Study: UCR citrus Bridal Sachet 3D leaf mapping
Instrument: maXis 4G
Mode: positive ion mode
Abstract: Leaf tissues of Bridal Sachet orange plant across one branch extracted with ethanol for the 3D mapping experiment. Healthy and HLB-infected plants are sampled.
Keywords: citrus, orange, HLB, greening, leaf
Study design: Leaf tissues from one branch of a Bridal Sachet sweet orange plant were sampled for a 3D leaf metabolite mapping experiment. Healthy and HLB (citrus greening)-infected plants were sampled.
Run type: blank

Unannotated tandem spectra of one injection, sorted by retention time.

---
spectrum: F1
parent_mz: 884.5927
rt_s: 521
peaks:
  90.061: 7
  175.027: 8
  177.103: 8
  219.125: 8
  233.188: 12
  259.219: 9
  277.219: 15
  278.232: 8
  418.186: 8
  423.034: 7
  524.107: 10
  867.950: 8
  868.579: 17
  884.592: 100

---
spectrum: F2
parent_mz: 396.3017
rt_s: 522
peaks:
  132.966: 15
  133.085: 22
  149.012: 17
  183.219: 18
  206.120: 15
  231.152: 87
  231.863: 15
  240.159: 100
  249.157: 22
  271.159: 26
  331.302: 16
  353.292: 30
  369.290: 17
  394.250: 17

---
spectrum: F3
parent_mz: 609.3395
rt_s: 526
peaks:
  89.057: 9
  144.064: 7
  177.112: 11
  232.089: 8
  234.196: 8
  277.178: 14
  353.687: 9
  391.201: 9
  444.322: 11
  478.226: 7
  479.228: 8
  606.403: 11
  607.332: 31
  609.340: 100

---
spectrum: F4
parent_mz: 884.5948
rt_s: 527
peaks:
  89.057: 15
  133.085: 17
  137.015: 12
  147.081: 15
  191.107: 10
  233.187: 13
  235.196: 10
  277.239: 9
  441.957: 12
  555.456: 10
  556.899: 10
  802.164: 11
  873.329: 9
  884.601: 100

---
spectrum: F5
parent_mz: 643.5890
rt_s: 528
peaks:
  133.084: 19
  137.010: 23
  153.000: 43
  155.018: 28
  171.015: 76
  172.012: 14
  173.006: 17
  175.094: 14
  233.185: 22
  328.196: 15
  392.318: 14
  640.375: 13
  641.373: 55
  643.588: 100

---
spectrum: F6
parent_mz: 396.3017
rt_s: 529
peaks:
  89.053: 16
  113.092: 18
  114.013: 27
  149.013: 25
  167.018: 16
  195.123: 44
  231.136: 20
  231.153: 31
  240.158: 100
  240.229: 15
  245.130: 19
  353.299: 25
  377.323: 29
  378.327: 20

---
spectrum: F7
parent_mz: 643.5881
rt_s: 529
peaks:
  89.060: 8
  133.083: 11
  152.999: 11
  155.018: 13
  171.012: 29
  177.115: 12
  233.188: 25
  321.240: 8
  391.308: 24
  408.298: 8
  479.407: 9
  535.321: 8
  641.366: 38
  643.592: 100

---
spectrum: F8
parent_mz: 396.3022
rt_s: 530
peaks:
  121.065: 8
  123.020: 24
  131.000: 14
  195.120: 12
  231.148: 56
  231.250: 8
  234.757: 9
  240.158: 100
  249.168: 18
  250.177: 10
  327.158: 8
  351.117: 9
  353.274: 15
  377.330: 11

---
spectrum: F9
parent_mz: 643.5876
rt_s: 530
peaks:
  89.058: 28
  121.013: 24
  137.008: 19
  153.001: 26
  171.015: 66
  177.112: 35
  192.111: 19
  233.195: 27
  277.218: 19
  311.122: 19
  391.309: 32
  392.308: 32
  535.311: 23
  641.365: 100

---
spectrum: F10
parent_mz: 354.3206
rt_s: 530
peaks:
  75.020: 5
  93.034: 7
  95.014: 8
  99.060: 5
  117.072: 7
  121.064: 6
  195.215: 4
  227.129: 11
  313.295: 15
  331.306: 100
  332.306: 29
  333.302: 4
  349.319: 7
  354.320: 33

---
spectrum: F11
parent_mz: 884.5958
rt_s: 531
peaks:
  89.055: 18
  117.097: 9
  133.083: 12
  133.097: 10
  149.011: 13
  153.058: 11
  184.010: 9
  233.187: 26
  277.217: 16
  305.964: 9
  347.181: 9
  350.895: 14
  374.166: 11
  884.593: 100

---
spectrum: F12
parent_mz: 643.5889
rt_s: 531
peaks:
  121.010: 8
  133.054: 7
  133.084: 15
  137.007: 19
  153.005: 10
  171.012: 79
  172.008: 11
  211.990: 7
  370.903: 9
  391.309: 22
  392.300: 7
  407.292: 11
  641.382: 21
  643.593: 100
